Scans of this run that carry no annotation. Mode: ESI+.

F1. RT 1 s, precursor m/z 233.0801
84.0802: 2089
84.9610: 1947
98.9870: 1522
105.0340: 3557
158.9307: 2603
174.9895: 1593
176.9404: 2532
179.0024: 1381
194.9499: 2407
197.0142: 4106
198.9309: 5732
200.9436: 1381
212.9196: 2035
215.0259: 1752
216.9420: 10000
230.9340: 2159
233.0809: 1664

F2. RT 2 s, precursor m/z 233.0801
77.0366: 1009
84.0799: 2280
84.9592: 3630
98.9857: 1088
130.9348: 1180
144.9956: 1219
158.9306: 2372
174.9861: 2084
180.9181: 1061
191.9474: 2150
194.9518: 2070
197.0158: 1665
198.9311: 3787
204.9497: 1022
212.9195: 1442
215.0235: 2214
216.9421: 10000
230.9368: 1481
233.0813: 1416

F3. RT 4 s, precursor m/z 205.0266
84.9603: 10000
98.9880: 6104
102.9715: 1652
105.0365: 842
116.9984: 2705
120.9566: 491
120.9790: 1218
122.9696: 759
135.0080: 1390
138.9650: 1333
144.9938: 3030
152.9541: 504
153.0193: 1301
156.9750: 1556
163.0053: 2207
170.9593: 695
174.9862: 4688
179.0021: 995
181.0168: 899
184.9709: 1091
197.0139: 1033
200.9448: 497

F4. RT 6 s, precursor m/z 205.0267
84.9600: 10000
91.0550: 419
98.9880: 5186
102.9703: 2008
105.0338: 678
116.9987: 2610
120.9824: 466
135.0079: 1802
144.9945: 1920
153.0182: 647
156.9757: 1393
163.0033: 1744
174.9873: 4307
179.0029: 854
181.0140: 688
184.9728: 1102
193.0000: 637

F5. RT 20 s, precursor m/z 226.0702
70.0660: 1558
84.0811: 412
94.0648: 338
95.0612: 406
96.0463: 245
96.0704: 584
96.0800: 640
100.0774: 387
109.0769: 1265
112.0502: 504
114.0599: 757
114.0931: 497
116.0716: 297
124.0779: 551
126.1027: 253
136.0776: 255
142.0876: 10000
143.0897: 299
153.0667: 497
170.0868: 270
209.1309: 424
226.0697: 560

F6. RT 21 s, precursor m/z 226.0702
70.0663: 1509
84.0810: 479
94.0654: 376
95.0607: 412
96.0455: 416
96.0698: 602
96.0792: 506
100.0766: 588
109.0770: 1355
112.0494: 309
114.0557: 923
114.0917: 313
116.0708: 260
124.0773: 469
125.0729: 240
135.0938: 267
142.0874: 10000
153.0676: 390
166.0753: 275
170.0872: 292
209.1293: 385
226.0713: 432

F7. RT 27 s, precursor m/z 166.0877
77.0387: 209
79.0548: 545
91.0545: 624
93.0707: 537
95.0498: 484
103.0548: 7295
104.0577: 350
105.0453: 1074
107.0507: 347
120.0424: 336
120.0817: 10000
121.0511: 243
121.0854: 500
122.0606: 262
124.0505: 835
149.0706: 218
164.0947: 836

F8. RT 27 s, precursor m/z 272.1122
70.0668: 1940
84.0802: 1926
114.0561: 2539
120.0809: 1649
124.0768: 1663
128.1074: 1753
129.0226: 4446
130.0867: 3596
140.0733: 1727
145.0768: 2004
147.0336: 4363
154.0891: 1663
155.0023: 4009
158.0917: 2268
165.0440: 3923
166.0873: 3022
173.0139: 8789
179.1193: 3975
191.0242: 10000
209.0330: 2158
253.1560: 2551
272.1140: 9570

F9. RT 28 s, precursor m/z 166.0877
77.0394: 394
79.0556: 633
91.0552: 851
93.0709: 684
95.0505: 449
103.0551: 7583
104.0584: 565
105.0454: 1150
107.0496: 309
119.0733: 243
120.0818: 10000
121.0853: 630
122.0960: 304
124.0517: 247
164.0950: 217

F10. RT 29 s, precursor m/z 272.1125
70.0667: 1659
84.0815: 2198
100.0761: 1437
120.0818: 1614
128.1085: 1124
129.0220: 3374
130.0892: 3298
138.0582: 2057
138.0919: 1155
145.0765: 1311
147.0338: 5688
149.0639: 1422
154.0871: 1836
155.0036: 5132
163.0883: 1301
165.0463: 2642
165.1017: 1190
173.0140: 8643
179.1186: 2284
191.0235: 10000
270.1670: 1412
272.1118: 6665

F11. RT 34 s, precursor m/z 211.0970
95.0520: 1591
105.0346: 10000
108.0806: 1772
109.0771: 1976
121.0786: 3105
122.0973: 1780
123.0940: 1667
132.0806: 1885
133.0770: 3540
135.0935: 1542
138.0916: 2424
139.0404: 1794
146.0621: 1521
147.0926: 1941
149.0613: 5415
149.1071: 1591
150.0574: 1598
159.0952: 1478
164.1064: 2207
175.1235: 1598
193.1352: 2074
209.1334: 2201

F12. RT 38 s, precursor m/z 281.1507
87.0460: 1443
119.0481: 1205
123.0805: 8291
130.0503: 1464
135.0947: 1161
136.0766: 10000
145.0190: 1255
149.1096: 4895
161.1085: 1255
171.0334: 1512
175.0892: 2524
177.1055: 1459
189.0449: 1915
191.0613: 1587
193.1010: 1533
195.1146: 2793
207.0568: 1766
209.0701: 1503
219.0549: 1736
237.0679: 1344
279.1344: 4365
281.1494: 4062

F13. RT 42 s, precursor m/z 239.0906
103.0558: 1210
105.0344: 2559
107.0500: 4092
108.0808: 1316
118.0666: 1721
120.0818: 10000
123.0934: 1304
132.0805: 1541
136.0769: 1659
147.0679: 1691
148.0754: 3013
148.1134: 3401
149.1062: 1173
151.1232: 1342
161.1082: 1821
164.0723: 1285
179.1204: 4717
192.0704: 3069
192.1044: 1229
193.1362: 2021
224.0954: 1173
237.1598: 1665

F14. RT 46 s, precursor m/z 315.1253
84.0827: 398
105.0343: 3582
114.0657: 627
129.0518: 387
130.0659: 428
136.0754: 400
149.0610: 10000
150.0629: 1025
157.0828: 518
158.0910: 547
165.0565: 439
171.0341: 620
185.0130: 599
187.0307: 537
189.0459: 518
203.0254: 644
205.0395: 937
207.0554: 830
221.0358: 530
298.1632: 344
313.1292: 411
313.1630: 451

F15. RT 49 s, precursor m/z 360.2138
84.0822: 542
86.0985: 508
100.1139: 854
105.0353: 2330
126.0934: 678
154.0875: 9429
155.0909: 598
157.0853: 530
163.0763: 2175
171.0329: 656
171.1146: 928
172.0979: 10000
173.1010: 1292
185.0155: 573
189.0422: 718
203.0611: 576
207.0559: 878
217.0390: 644
225.1095: 718
231.0553: 616
342.1998: 721
360.2127: 2064

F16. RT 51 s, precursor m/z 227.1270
70.0670: 2074
95.0528: 1217
105.0351: 1896
135.0908: 1180
136.0779: 1400
137.0678: 1046
138.0993: 1609
141.0229: 1548
143.0394: 1327
149.0602: 1694
151.0424: 8545
159.0353: 1536
161.0504: 1406
161.1085: 10000
162.1113: 1676
167.0700: 1113
174.9863: 3022
177.0432: 1597
179.0602: 1418
207.1146: 2220
225.1101: 1554
227.1267: 1792

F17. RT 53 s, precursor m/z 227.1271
70.0665: 1704
105.0355: 3032
107.0624: 1835
125.0609: 1191
138.0991: 1724
144.0806: 1106
147.0917: 1099
149.0605: 1471
151.0425: 9321
152.0453: 1132
156.9759: 1334
157.0233: 1138
159.0331: 1399
161.0489: 1125
161.1091: 10000
167.0693: 1158
174.9856: 2479
184.9707: 2335
207.1130: 2225
209.1232: 1223
217.0759: 1685
227.1273: 1379

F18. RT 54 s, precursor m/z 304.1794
72.0807: 617
84.0811: 555
86.0951: 844
91.0552: 742
98.0603: 1624
102.0922: 1328
120.0819: 1763
128.1078: 802
159.1134: 1863
172.1130: 754
175.0845: 840
191.0623: 511
199.0658: 2524
200.1094: 1840
217.0762: 5737
217.1347: 4607
218.0802: 1017
235.0871: 1516
245.0714: 1216
245.1303: 10000
246.1332: 1023
304.1778: 2303

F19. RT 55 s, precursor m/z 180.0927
78.0348: 1344
91.0545: 723
96.0435: 1750
97.0238: 807
115.0077: 1005
118.0481: 3257
124.0481: 858
127.0065: 1135
127.0508: 1016
129.0259: 740
133.0186: 1310
136.0771: 2078
136.1143: 1570
141.0238: 825
145.0196: 1186
147.0350: 1078
155.0379: 1473
159.0343: 1191
173.0508: 1473
176.9811: 740
177.0456: 706
178.1355: 10000

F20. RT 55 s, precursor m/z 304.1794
86.0970: 702
91.0541: 880
98.0608: 2260
114.0910: 652
120.0816: 2129
159.1130: 1628
172.1111: 934
175.0875: 1245
181.0570: 1216
199.0659: 4839
200.1087: 1608
217.0764: 9189
217.1354: 4658
218.0795: 764
218.1391: 704
235.0870: 1159
245.0711: 2023
245.1304: 10000
246.1330: 1115
263.0838: 984
287.1519: 737
304.1791: 2335

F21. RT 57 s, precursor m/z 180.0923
96.0447: 1005
105.0457: 696
109.0411: 728
118.0482: 4119
124.0484: 819
127.0072: 1638
127.0534: 1495
129.0221: 677
136.0779: 1622
136.1139: 1511
137.0288: 969
141.0237: 720
145.0181: 2335
147.0347: 1718
155.0388: 1453
159.0357: 1132
163.0277: 1077
165.0446: 902
173.0515: 2295
174.9839: 962
177.0476: 701
178.1356: 10000

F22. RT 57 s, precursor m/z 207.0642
91.0548: 2372
98.9865: 1163
115.0558: 2213
116.0600: 1292
117.0631: 1527
118.0657: 10000
119.0663: 1392
127.0525: 1462
130.0661: 2642
132.0457: 3677
132.0821: 3347
142.0661: 1744
143.0742: 5073
144.0819: 4722
145.0831: 1198
146.0614: 8472
147.0654: 1503
159.0922: 2325
170.0619: 1462
174.9864: 1392
178.0519: 4421
179.0591: 1556

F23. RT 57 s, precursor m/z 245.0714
84.9608: 1001
118.0477: 829
127.0073: 1512
129.0231: 1028
133.0161: 715
141.0230: 1550
145.0187: 1931
147.0342: 1152
155.0400: 2175
159.0339: 2008
163.0302: 904
165.0448: 776
171.0871: 1611
173.0491: 2303
177.0447: 1523
180.0926: 1329
181.0529: 1761
183.1024: 1154
191.0598: 2927
199.0655: 5693
217.0760: 10000
235.0845: 1693

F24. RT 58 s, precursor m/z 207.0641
84.9617: 1229
98.9882: 1434
105.0352: 1428
115.0559: 2009
117.0588: 1566
118.0658: 10000
119.0692: 1936
130.0656: 1711
132.0459: 3848
132.0816: 3601
142.0666: 1851
143.0737: 3364
144.0811: 4626
146.0606: 7817
146.0969: 1183
149.1105: 1541
155.0378: 1170
170.0613: 1864
174.9867: 1315
178.0524: 5381
179.0544: 1315
188.0711: 1170

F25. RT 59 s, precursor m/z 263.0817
84.0454: 2025
86.0971: 1632
118.0478: 615
125.0972: 347
127.0528: 248
130.0508: 724
132.1027: 582
137.0597: 208
142.0508: 374
143.1084: 208
152.1094: 253
170.1210: 356
171.0872: 1322
180.0914: 629
191.0643: 208
198.1133: 921
199.0652: 474
217.0755: 794
218.0802: 206
235.0856: 230
244.1189: 283
261.1327: 10000

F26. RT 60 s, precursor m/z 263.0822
84.0452: 2268
86.0970: 1409
118.0485: 360
125.0970: 235
127.0531: 208
130.0504: 725
132.1031: 293
142.0503: 205
146.0602: 203
152.1084: 235
155.0396: 219
162.0810: 279
169.0885: 212
171.0867: 897
180.0923: 358
198.1136: 566
199.0663: 462
217.0766: 1017
218.0786: 285
235.0809: 216
244.1198: 233
261.1322: 10000

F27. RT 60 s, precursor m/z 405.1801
141.0240: 215
143.1092: 438
177.0418: 256
181.0563: 690
183.0990: 362
199.0651: 4380
200.0721: 292
215.0616: 308
217.0762: 10000
218.0800: 935
221.0759: 245
227.0609: 1174
235.0867: 2913
236.0913: 359
243.0878: 298
245.0715: 8066
246.0745: 829
261.0714: 281
263.0821: 3633
264.0865: 289
341.1640: 392
359.1746: 248

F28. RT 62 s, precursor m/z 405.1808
143.1078: 704
163.0778: 422
181.0537: 723
183.1003: 336
199.0656: 4810
200.0690: 559
203.0618: 379
205.0420: 324
215.0582: 328
217.0397: 309
217.0765: 10000
218.0777: 867
227.0604: 1089
233.0709: 486
235.0872: 3469
236.0915: 549
245.0338: 348
245.0715: 9131
246.0732: 822
263.0814: 3489
264.0826: 401
341.1660: 459

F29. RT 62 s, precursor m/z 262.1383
84.0454: 6986
86.0973: 4614
118.0469: 1975
125.0965: 1610
127.0530: 2117
130.0504: 3083
132.1027: 1579
142.0524: 1319
143.1070: 1024
144.0650: 1822
155.0404: 1177
170.1189: 930
171.0870: 8325
173.0508: 1354
180.0925: 4668
198.1143: 2611
199.0680: 2898
217.0757: 5458
224.1651: 1372
235.0871: 1548
244.1170: 900
262.1363: 10000

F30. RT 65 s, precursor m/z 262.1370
84.0449: 8459
84.9601: 1180
86.0966: 6413
110.1001: 828
130.0511: 2296
132.1033: 1521
133.0761: 890
138.0935: 879
142.0499: 1487
152.1087: 1089
163.0042: 1032
170.1193: 896
191.0622: 1066
198.1149: 1270
199.0655: 879
199.1189: 817
203.0606: 839
217.0764: 1197
224.1642: 1089
234.9556: 811
244.1215: 1526
262.1353: 10000

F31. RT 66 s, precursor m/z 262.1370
84.0454: 5456
84.9608: 837
86.0976: 3275
91.0556: 805
126.0914: 685
130.0494: 970
132.1015: 1005
138.0919: 694
142.0496: 1792
152.1072: 676
169.0864: 1046
170.1211: 832
195.0029: 739
198.1153: 2189
203.0585: 1228
213.0094: 689
215.0263: 797
217.0751: 1023
221.0744: 707
233.0715: 1041
234.9536: 1811
262.1360: 10000

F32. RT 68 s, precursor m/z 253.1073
98.9773: 909
127.0094: 1175
139.0390: 1757
145.0188: 941
147.0896: 897
163.0293: 2400
163.1257: 1181
167.0391: 1497
174.9858: 1175
175.1238: 1573
181.0388: 1421
183.0339: 847
185.0503: 1030
193.1357: 2255
198.9301: 1238
203.0603: 2117
216.9420: 1757
227.0262: 998
229.0405: 1383
234.9534: 10000
247.0509: 1061
253.1051: 1693

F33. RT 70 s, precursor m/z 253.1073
84.0807: 978
84.9603: 1956
123.0446: 1074
134.0869: 1205
139.0401: 1625
145.0183: 3450
163.0288: 1838
163.1216: 1061
169.0216: 1013
175.1237: 3071
181.0403: 2659
185.0479: 1749
193.1354: 5078
195.0626: 957
203.0610: 2445
216.9409: 2107
227.0245: 930
229.0382: 2969
234.9529: 10000
247.0507: 1068
251.1275: 1157
253.1049: 1013

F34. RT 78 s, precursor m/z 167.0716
78.0471: 815
84.9605: 10000
91.0547: 516
93.0688: 537
102.9713: 1562
103.0548: 523
105.0376: 1209
108.0637: 584
109.0665: 1026
121.0296: 809
122.0373: 1345
123.0454: 3518
134.0388: 523
151.0432: 645
167.0722: 1271

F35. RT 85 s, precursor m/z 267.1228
84.9605: 1492
98.9866: 1876
103.0536: 847
105.0333: 2073
107.0514: 791
109.0713: 756
116.9944: 1093
120.0816: 10000
121.0845: 819
121.1032: 672
144.9936: 1722
155.0062: 826
163.0052: 1765
167.0714: 1044
183.0372: 819
201.0423: 897
215.0599: 728
239.0630: 1289
249.1459: 1204
265.1075: 854
265.1581: 1310
267.1221: 1842

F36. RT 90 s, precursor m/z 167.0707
77.0406: 623
78.0468: 880
79.0550: 847
84.9607: 10000
91.0542: 528
93.0711: 521
102.9707: 1720
105.0442: 1191
107.0497: 677
111.0094: 745
117.0017: 623
121.0331: 867
121.0755: 569
123.0443: 2140
133.0751: 589
149.0195: 596
151.0399: 1273
167.0702: 1503

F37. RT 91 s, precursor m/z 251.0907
98.9780: 753
110.9773: 1012
120.0829: 1887
121.0754: 1012
123.0460: 843
128.9881: 953
139.0401: 3884
163.0282: 862
174.0247: 986
174.9877: 1070
181.0169: 1154
181.0501: 771
189.0462: 823
190.1245: 908
198.9346: 1401
203.0603: 778
207.0566: 1161
216.9385: 1116
227.0241: 1666
234.9522: 10000
239.0628: 1187
245.0360: 823

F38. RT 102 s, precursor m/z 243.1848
81.0704: 1105
84.0816: 4563
84.9622: 1006
86.0978: 2080
95.0875: 811
98.9773: 887
102.0924: 10000
123.1172: 3389
124.1212: 669
128.1071: 1978
129.1038: 792
130.0871: 1453
142.0184: 826
149.0940: 692
160.0294: 707
173.0497: 750
179.0392: 726
181.0502: 1270
197.0527: 696
215.0591: 811
215.0837: 1334
217.0390: 681

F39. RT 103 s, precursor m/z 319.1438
84.0819: 1787
86.0974: 908
105.0695: 1035
150.0627: 1362
151.0394: 958
151.0648: 958
217.0414: 2198
221.0471: 993
231.0794: 2284
233.1405: 1035
235.0492: 2510
239.0605: 1071
257.0720: 922
257.1055: 1348
259.0477: 986
259.1194: 2021
261.1306: 1929
277.1314: 10000
278.1338: 1142
284.1155: 1971
302.1250: 2405
303.1451: 1177

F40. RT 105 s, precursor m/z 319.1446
132.0440: 1399
149.0595: 1049
150.0562: 1042
151.0392: 1201
187.0864: 1049
199.0289: 1729
217.0399: 4414
221.0491: 950
229.0753: 950
230.9271: 917
231.0784: 3396
233.1436: 1418
235.0516: 4229
259.0799: 937
259.1194: 5137
261.1306: 2302
277.0898: 1135
277.1309: 10000
278.1336: 970
284.1163: 1616
302.1246: 3701
303.1380: 1735

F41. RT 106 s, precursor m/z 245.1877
81.0709: 1897
84.0815: 5889
85.0853: 543
86.0974: 2235
91.0553: 627
95.0866: 533
102.0921: 10000
123.1181: 2317
128.1085: 1342
129.1047: 1501
130.0863: 3101
142.0191: 604
147.1147: 510
151.0410: 611
155.0395: 539
160.0305: 864
183.1037: 634
191.0600: 861
199.0287: 663
215.0840: 1215
217.0390: 614
217.0757: 608

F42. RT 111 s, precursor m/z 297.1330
84.0820: 3113
91.0542: 1382
114.0648: 1395
119.0495: 1724
136.0764: 10000
151.0390: 1284
161.1095: 2407
166.1238: 7480
217.0382: 1989
233.9685: 1354
237.0393: 3071
250.1805: 1564
251.1258: 1996
258.9655: 4507
261.0303: 1780
262.0400: 1361
276.9727: 1389
281.0273: 1835
281.1383: 2499
295.1167: 2450
295.1667: 2742
297.1331: 3245

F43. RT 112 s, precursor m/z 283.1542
89.0612: 1177
91.0552: 1907
137.0609: 879
142.0173: 981
151.0408: 1107
160.0288: 1842
197.0155: 902
199.0286: 1768
203.0313: 865
217.0405: 4573
221.0436: 1014
223.0310: 963
223.0949: 1116
233.0701: 907
235.0505: 2725
241.0389: 1605
259.0499: 1493
259.0773: 889
261.0297: 1135
265.1408: 3162
277.0867: 1093
283.1521: 10000

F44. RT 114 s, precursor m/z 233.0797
84.0818: 1124
91.0548: 4387
124.0050: 1466
130.0659: 1851
142.0181: 2029
143.0748: 5605
144.0818: 4524
146.0599: 970
151.0377: 1466
154.0649: 1821
156.0809: 1573
157.0888: 1455
158.0981: 10000
159.1000: 1904
160.0309: 1715
168.0818: 3696
169.0863: 1041
178.0409: 1407
199.0275: 1638
216.9436: 1289
217.0379: 1461
221.0484: 911

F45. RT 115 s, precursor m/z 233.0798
84.9611: 1625
91.0551: 3704
109.0755: 1669
110.9772: 1290
124.0088: 2202
130.0656: 2401
142.0186: 1489
143.0728: 4014
144.0814: 2357
146.0594: 1086
154.0670: 1854
156.0820: 2401
157.0889: 1104
158.0981: 10000
160.0291: 1979
168.0434: 1353
168.0807: 2152
199.0293: 1116
203.0360: 1191
203.0603: 1110
216.9438: 1260
217.0401: 2214

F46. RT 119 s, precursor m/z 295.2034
84.0812: 2908
91.0546: 1246
119.0502: 1891
130.0873: 2043
136.0772: 10000
137.0801: 879
150.0781: 1299
166.1235: 7021
167.1268: 883
197.0121: 945
215.0245: 1108
217.0417: 1070
225.0099: 1481
233.0799: 826
233.9689: 1070
243.0208: 1533
250.1803: 1456
258.9653: 2350
261.0295: 3877
276.9728: 945
293.1003: 740
295.2010: 1218

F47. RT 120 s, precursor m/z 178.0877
56.9660: 611
91.0550: 722
95.0502: 757
105.0225: 652
106.0628: 576
107.0741: 499
115.0548: 581
117.0582: 10000
118.0652: 3669
119.0716: 1028
130.0672: 1680
131.0723: 869
132.0817: 2683
134.0968: 1022
139.0323: 452
145.0526: 1656
160.0767: 6182
161.0818: 863
169.0186: 757
174.9852: 1838
178.0864: 775

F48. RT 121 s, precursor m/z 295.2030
84.0805: 1945
91.0552: 718
109.0535: 684
119.0494: 1997
130.0871: 1339
136.0769: 10000
137.0818: 468
150.0804: 598
166.1242: 6729
167.1232: 490
184.0046: 520
197.0138: 1133
203.0481: 479
215.0260: 898
217.0378: 740
233.9725: 853
235.0496: 569
243.0187: 673
250.1817: 1088
258.9653: 2289
261.0295: 2356
295.2036: 995

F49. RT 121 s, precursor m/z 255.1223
70.0674: 589
91.0493: 565
145.0192: 554
148.0664: 583
151.0424: 652
153.0231: 600
161.0519: 740
161.1112: 746
171.0356: 851
191.0593: 670
191.1225: 1025
198.9325: 1556
199.0317: 985
216.9441: 3037
221.0112: 554
234.9524: 10000
235.0478: 1072
235.9545: 1428
236.9476: 956
252.9629: 3567
253.1054: 746
255.1237: 1084

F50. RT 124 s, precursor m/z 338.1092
114.0910: 2003
120.0811: 3934
137.0616: 3878
146.0839: 2133
153.0549: 2574
185.0820: 2078
199.0000: 2740
203.0614: 3584
206.1190: 10000
215.0248: 2371
217.0406: 2684
234.1244: 6214
258.9642: 4559
259.0489: 2279
260.9636: 2536
276.9754: 2997
285.0687: 1948
294.9203: 3988
312.9239: 2334
319.2043: 1967
336.1859: 2059
338.1092: 4817

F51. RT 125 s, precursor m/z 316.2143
72.0814: 464
84.0815: 568
102.0923: 7183
103.0945: 411
105.0346: 3074
115.0396: 701
123.1188: 1781
128.1081: 800
142.1233: 535
149.0609: 10000
150.0624: 855
173.1305: 626
199.0269: 401
203.0586: 817
205.0983: 618
217.0397: 941
221.0717: 696
235.0504: 714
259.1187: 527
261.1313: 709
277.1321: 1458
316.2125: 1627

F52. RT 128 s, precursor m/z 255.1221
79.0566: 709
98.9754: 746
105.0354: 1042
153.0152: 641
159.0921: 623
170.0558: 673
171.0341: 641
189.0416: 660
191.0611: 629
191.1179: 1160
198.9281: 654
203.0603: 1179
205.0941: 1074
207.0565: 778
216.9401: 956
217.0370: 870
234.9519: 10000
235.9573: 1191
236.9492: 1197
252.9617: 2196
253.1058: 944
255.1214: 2190

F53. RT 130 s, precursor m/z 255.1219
84.0815: 786
84.9604: 1412
105.0470: 861
137.0594: 1082
153.0192: 896
161.0574: 951
163.0776: 903
165.0933: 772
171.0348: 820
174.9842: 758
191.0600: 786
191.1189: 834
198.9312: 1295
203.0588: 1103
205.0944: 765
216.9464: 1667
217.0382: 800
234.9521: 10000
235.9532: 1482
236.9525: 1412
237.1615: 1758
252.9649: 3040

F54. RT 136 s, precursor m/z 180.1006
91.0560: 1316
95.0474: 581
98.9892: 1042
105.0435: 688
117.0373: 882
120.9546: 594
134.0371: 648
135.0929: 1389
136.0764: 762
145.0380: 735
147.0010: 594
149.0605: 10000
150.0640: 995
151.0679: 615
156.9756: 1155
158.9723: 775
169.0205: 508
174.9866: 2378
176.9797: 855
178.1341: 1270

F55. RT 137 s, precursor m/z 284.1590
114.0675: 10000
125.0613: 1554
128.1079: 4532
135.0907: 1470
149.0620: 1666
174.9862: 1741
177.1391: 1639
181.0522: 3530
193.1385: 2003
199.0655: 3192
201.0448: 2078
217.0754: 4700
219.0517: 1497
225.0431: 1526
232.0860: 3090
243.0564: 3538
250.0984: 1844
259.0531: 1507
261.0650: 4354
265.1416: 2854
267.1591: 1769
284.1552: 4672

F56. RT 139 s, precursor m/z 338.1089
107.0501: 4536
110.0726: 607
114.0917: 1263
120.0802: 614
125.0615: 620
140.0482: 765
143.1179: 1168
149.0632: 1017
157.1076: 2015
158.1183: 709
175.1258: 630
181.0504: 2678
206.1190: 10000
207.1223: 1578
231.0637: 1555
276.1348: 667
286.0696: 775
291.0404: 1070
319.2037: 4634
320.2071: 1119
336.2298: 2389
338.1104: 830

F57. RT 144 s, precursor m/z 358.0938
70.0679: 1421
86.0974: 1814
110.0712: 2036
128.9865: 1686
153.0561: 5293
154.0642: 2563
156.0817: 2465
158.9957: 1515
163.0766: 2393
170.0586: 2007
181.0508: 5186
182.0542: 2214
183.0662: 1428
184.0719: 1400
185.0819: 10000
223.0594: 1814
232.0644: 1508
237.0267: 1807
273.0301: 2993
291.0398: 8623
301.0601: 1443
356.2285: 1393

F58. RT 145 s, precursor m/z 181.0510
79.0553: 593
82.0418: 1078
85.0303: 829
91.0563: 1689
95.0122: 988
95.0501: 1680
97.0637: 670
104.0138: 804
105.0450: 1332
108.0207: 3306
110.0344: 696
118.0112: 1354
121.0296: 2372
123.0074: 2462
123.0447: 657
136.0770: 4238
137.0252: 1104
138.0329: 1212
153.0568: 2556
163.0770: 722
171.0670: 1083
181.0513: 10000

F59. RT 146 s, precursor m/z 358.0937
86.0964: 1754
98.9779: 1541
105.0339: 2008
110.0719: 1390
124.9925: 1429
125.0596: 1813
153.0540: 3203
154.0615: 2917
156.0836: 1482
158.9966: 1637
163.0778: 3281
170.0582: 1637
177.0097: 1742
181.0514: 5190
183.0642: 1703
184.0735: 1754
185.0820: 10000
219.0186: 1423
259.0563: 1404
273.0291: 2008
291.0389: 8042
313.0626: 1429

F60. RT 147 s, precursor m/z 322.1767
108.0456: 1537
124.0771: 956
135.0937: 878
136.0760: 899
138.0920: 6953
139.0951: 638
140.0708: 737
163.0878: 5532
164.0710: 1560
164.0892: 665
168.0667: 3730
181.0512: 1093
181.0982: 10000
182.1018: 728
185.0909: 1065
197.0125: 872
229.0411: 796
232.0258: 751
255.0199: 1293
273.0289: 2991
291.0398: 9521
309.0508: 747

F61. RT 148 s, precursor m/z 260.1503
95.0479: 1316
118.0509: 3516
120.0790: 1459
125.0607: 1641
125.0970: 1803
139.0386: 1064
140.0485: 1854
146.0464: 7373
153.0555: 3054
154.0635: 1064
163.0760: 1219
181.0513: 10000
181.0864: 1265
184.1344: 1148
185.0830: 1064
196.0054: 2017
211.0292: 1187
214.0154: 1666
214.1414: 1245
232.0271: 1562
234.1239: 1693
234.9510: 3113

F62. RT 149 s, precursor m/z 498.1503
115.0404: 443
133.0501: 411
153.0558: 1919
154.0625: 545
170.0591: 574
185.0818: 10000
186.0856: 841
194.0579: 532
197.0826: 779
209.0823: 914
227.0918: 742
249.0994: 442
251.0957: 359
251.1263: 1088
259.0678: 565
267.1136: 437
268.0713: 457
281.1036: 350
281.1362: 434
283.1529: 602
317.0846: 717
403.0926: 363

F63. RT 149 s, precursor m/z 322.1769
84.0808: 771
108.0455: 1675
121.0775: 983
135.0916: 1168
138.0920: 10000
148.0769: 669
150.0575: 1135
163.0874: 4270
164.0878: 662
168.0671: 2754
180.0921: 821
181.0511: 1354
181.0983: 8984
185.0883: 1191
197.0136: 1039
215.0259: 920
229.0399: 761
232.0264: 682
255.0192: 1350
273.0294: 2363
291.0413: 8154
305.1369: 907

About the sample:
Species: Homo sapiens
Mass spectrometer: impact
Method: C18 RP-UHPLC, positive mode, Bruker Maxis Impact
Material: Urine
Data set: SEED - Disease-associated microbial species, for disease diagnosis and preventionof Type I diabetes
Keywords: SEED Grants, GNPS, Metabolomics, Type 1 Diabetes
MassIVE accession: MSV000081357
